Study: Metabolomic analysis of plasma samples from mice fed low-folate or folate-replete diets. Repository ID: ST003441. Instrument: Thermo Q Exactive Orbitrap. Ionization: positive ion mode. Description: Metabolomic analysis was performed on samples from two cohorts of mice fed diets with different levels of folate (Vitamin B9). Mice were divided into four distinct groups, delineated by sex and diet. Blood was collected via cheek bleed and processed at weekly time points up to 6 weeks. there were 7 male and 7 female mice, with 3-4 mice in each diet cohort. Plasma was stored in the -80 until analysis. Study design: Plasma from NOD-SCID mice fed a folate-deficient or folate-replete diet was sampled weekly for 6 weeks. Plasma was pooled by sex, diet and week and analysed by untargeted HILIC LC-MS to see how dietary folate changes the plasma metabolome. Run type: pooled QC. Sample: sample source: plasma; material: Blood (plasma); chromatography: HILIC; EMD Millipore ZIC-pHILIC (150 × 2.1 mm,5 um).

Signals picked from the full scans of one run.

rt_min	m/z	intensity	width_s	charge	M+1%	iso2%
6.43	123.055	3.9e6	9	1	7	-
6.43	760.582	3.5e6	103	-	-	-
6.43	132.081	3.2e6	16	1	9	-
6.43	409.187	2.2e6	14	1	20	-
6.43	784.583	2.0e6	88	-	-	-
6.43	243.053	1.7e6	16	-	-	-
6.55	138.055	1.1e7	8	1	7	-
6.61	146.980	4.0e6	84	-	-	-
6.61	231.170	1.2e6	19	-	-	-
6.63	144.982	9.6e6	74	-	-	-
6.65	233.915	2.7e6	128	1	8	98
6.67	135.102	7.5e6	36	-	-	-
6.67	189.087	1.6e6	14	1	9	-
6.69	112.051	5.3e6	14	1	5	-
6.69	244.093	2.6e6	14	1	9	-
6.71	322.187	1.3e6	21	1	18	-
6.71	487.178	1.1e6	11	1	24	-
6.77	90.091	2.3e6	13	1	5	-
6.79	171.113	4.3e6	381	-	-	-
6.79	617.178	1.9e6	64	1	23	-
6.83	118.123	1.2e7	15	1	7	-
6.83	95.060	1.5e6	162	1	6	-
6.83	204.134	1.1e6	16	1	9	-
6.85	140.054	7.8e6	7	1	7	-
6.85	616.175	5.0e6	60	-	-	-
6.85	305.134	1.5e6	15	1	13	-
6.87	139.050	1.2e8	13	1	7	-
6.89	121.040	4.2e6	12	1	5	-
6.89	280.139	1.6e6	16	1	12	-
6.91	130.086	1.6e6	7	-	-	-
6.94	267.059	2.6e6	15	1	13	-
6.94	148.097	2.5e6	14	1	7	-
6.96	187.058	1.1e6	13	-	-	-
7.00	104.071	1.7e7	9	1	5	-
7.02	157.061	3.7e6	12	1	6	-
7.04	119.090	1.3e6	5	-	-	-
7.06	135.102	7.7e6	47	-	-	-
7.06	170.092	3.2e6	5	-	-	-
7.06	118.123	2.4e6	8	-	-	-
7.08	146.980	3.6e6	86	-	-	-
7.10	130.086	1.3e7	13	1	7	-
7.12	257.186	2.9e6	15	1	15	-
7.12	295.129	1.2e6	17	1	17	-
7.14	240.109	1.8e6	14	1	9	-
7.14	178.107	1.1e6	12	-	-	-
7.16	261.144	2.7e6	19	-	-	-
7.16	927.240	1.2e6	30	-	-	-
7.18	144.982	7.5e6	20	-	-	-
7.20	118.086	1.0e8	13	1	0	-
7.20	119.090	5.9e6	14	1	2	-
7.20	733.254	1.7e6	18	1	45	12
7.22	72.081	2.9e7	8	1	6	-
7.22	124.100	9.9e6	13	-	-	-
7.22	77.091	4.9e6	13	-	-	-
7.26	170.092	2.1e7	15	1	8	-
7.26	124.087	4.8e6	28	1	8	-
7.28	893.147	3.0e6	32	1	6	-
7.30	893.433	2.0e6	30	-	-	-
7.30	893.576	1.1e6	25	-	-	-
7.34	284.099	1.3e6	14	1	13	-
7.34	306.081	1.1e6	15	1	12	-
7.36	893.003	3.8e6	45	-	-	-
7.36	892.860	2.9e6	27	1	15	-
7.36	893.290	2.9e6	37	-	-	-
7.36	152.057	2.1e6	13	-	-	-
7.36	892.717	1.6e6	26	-	-	-
7.36	834.516	1.1e6	17	-	-	-
7.38	872.992	1.1e6	20	-	-	-
7.42	121.081	2.0e6	6	-	-	-
7.44	873.133	1.2e6	56	-	-	-
7.46	116.071	2.8e8	13	1	0	-
7.46	122.084	6.0e7	7	-	-	-
7.46	117.074	1.6e7	13	1	2	-
7.46	70.065	7.4e6	13	1	7	-
7.46	731.239	1.9e6	13	1	58	-
7.46	327.158	1.4e6	17	1	13	-
7.48	75.076	4.7e6	13	-	-	-
7.50	116.066	2.3e6	13	-	-	-
7.50	116.067	1.8e6	11	-	-	-
7.56	160.097	1.1e6	14	-	-	-
7.60	158.154	8.7e6	24	1	10	-
7.60	189.123	4.2e6	12	1	10	-
7.62	968.806	3.2e6	50	-	-	-
7.64	968.695	3.7e6	51	-	-	-
7.64	122.081	1.3e6	12	-	-	-
7.64	969.140	1.2e6	19	-	-	-
7.67	144.982	6.4e6	15	-	-	-
7.67	968.139	1.5e6	17	3	263	-
7.69	182.081	6.1e7	13	1	9	1
7.69	123.044	1.0e7	13	1	8	-
7.69	147.044	5.6e6	8	1	8	-
7.69	119.049	5.4e6	13	1	9	-
7.69	191.105	1.3e6	14	-	-	-
7.71	136.076	2.9e7	8	1	9	-
7.71	165.055	2.5e7	13	1	9	-
7.71	192.108	2.0e7	14	-	-	-
7.71	170.092	1.2e7	12	-	-	-
7.71	145.100	7.6e6	14	-	-	-
7.71	174.085	7.0e6	14	-	-	-
7.71	968.584	5.2e6	37	-	-	-
7.71	130.068	2.9e6	9	-	-	-
7.71	969.029	1.7e6	32	-	-	-
7.71	156.074	1.6e6	13	-	-	-
7.71	970.142	1.4e6	22	-	-	-
7.73	118.086	3.5e6	8	-	-	-
7.73	783.631	1.6e6	34	-	-	-
7.73	970.919	1.3e6	30	-	-	-
7.75	229.155	2.9e6	13	1	13	-
7.75	127.076	1.7e6	13	-	-	-
7.77	968.918	2.2e6	44	-	-	-
7.77	146.081	1.5e6	12	-	-	-
7.79	783.507	1.2e6	39	-	-	-
7.81	163.116	6.4e6	4	-	-	-
7.81	160.133	4.0e6	4	-	-	-
7.81	970.475	3.3e6	40	-	-	-
7.81	970.809	1.7e6	49	-	-	-
7.83	970.698	2.3e6	44	-	-	-
7.85	970.253	2.4e6	43	-	-	-
7.85	873.928	1.6e6	21	1	39	-
7.85	273.108	1.3e6	19	1	15	-
7.87	873.729	2.5e6	33	-	-	-
7.87	783.757	1.4e6	42	-	-	-
7.89	135.102	6.7e6	8	-	-	-
7.89	970.364	3.2e6	39	-	-	-
7.89	968.250	2.3e6	46	-	-	-
7.89	161.092	1.2e6	13	1	20	-
7.91	968.362	3.1e6	41	-	-	-
7.91	873.628	2.9e6	40	-	-	-
7.91	124.087	2.0e6	314	-	-	-
7.91	873.828	1.3e6	43	-	-	-
7.93	162.112	4.1e8	11	1	8	1
7.93	163.110	1.5e6	11	-	-	-
7.95	970.587	3.0e6	43	1	7	26
7.97	160.133	3.3e7	12	1	9	1
7.97	162.059	1.3e6	10	-	-	-
7.97	875.430	1.3e6	24	-	-	-
7.97	162.104	1.1e6	14	-	-	-
7.99	146.118	7.4e6	12	1	6	-
7.99	873.528	2.8e6	36	-	-	-
7.99	873.427	2.8e6	37	-	-	-
7.99	783.882	1.3e6	40	-	-	-
8.01	873.228	1.5e6	36	1	29	82
8.01	875.131	1.3e6	40	-	-	-
8.03	279.101	2.6e6	12	1	12	-
8.03	873.328	2.2e6	32	-	-	-
8.07	875.330	1.1e6	38	-	-	-
8.09	244.129	1.3e6	27	1	11	-
8.15	175.108	9.3e6	14	1	7	-
8.17	203.139	3.4e6	13	1	13	-
8.17	197.090	1.4e6	13	-	-	-
8.19	106.086	2.3e7	5	-	-	-
8.21	104.071	2.5e6	14	-	-	-
8.27	166.053	1.1e7	11	1	6	5
8.27	188.035	2.2e6	11	1	5	5
8.27	149.027	1.7e6	11	1	7	5
8.27	125.071	1.5e6	62	-	-	-
8.29	106.086	9.0e7	5	-	-	-
8.35	247.129	2.7e6	12	1	13	-
8.39	88.076	1.1e7	15	1	5	-
8.41	106.086	1.4e8	15	1	0	1
8.41	234.077	1.3e7	45	-	-	-
8.41	107.090	6.3e6	15	1	1	-
8.42	144.982	5.5e6	6	-	-	-
8.42	250.051	2.7e6	117	-	-	-
8.42	205.068	1.7e6	11	1	8	-
8.42	317.174	1.3e6	20	-	-	-
8.44	184.064	1.7e6	15	-	-	-
8.48	259.092	2.3e6	9	1	12	-
8.54	203.053	8.6e6	16	1	6	-
8.54	135.102	7.2e6	52	-	-	-
8.54	241.129	3.8e6	9	1	11	2
8.58	174.087	1.7e6	13	-	-	-
8.60	200.103	6.3e6	11	1	8	-
8.66	380.048	1.2e6	10	1	13	-
8.72	713.065	1.2e6	9	1	12	76
8.74	302.071	1.7e7	10	1	6	3
8.74	301.074	4.4e6	10	-	-	-
8.74	338.050	1.1e6	8	-	-	-
8.76	386.146	1.0e7	8	1	14	3
8.76	198.097	1.0e7	7	1	7	-
8.76	252.108	4.2e6	8	1	10	-
8.76	180.087	4.2e6	7	1	6	-
8.76	282.118	3.9e6	8	-	-	-
8.76	385.149	2.6e6	8	-	-	-
8.76	145.050	1.5e6	7	-	-	-
8.76	85.028	1.4e6	7	-	-	-
8.76	191.103	1.3e6	12	-	-	-
8.76	162.076	1.1e6	9	-	-	-
8.80	212.095	1.6e8	24	1	7	4
8.80	307.026	6.3e6	6	-	-	-
8.80	495.075	1.7e6	6	-	-	-
8.80	306.030	1.5e6	6	-	-	-
8.81	120.066	6.3e7	9	1	5	1
8.81	203.053	5.8e7	7	1	7	1
8.81	74.060	9.5e6	9	1	3	-
8.81	244.079	5.2e6	7	1	9	-
8.81	110.071	3.8e6	3	-	-	-
8.81	407.075	2.8e6	9	1	17	-
8.81	286.139	1.7e6	8	1	13	-
8.83	156.077	5.2e7	3	-	-	-
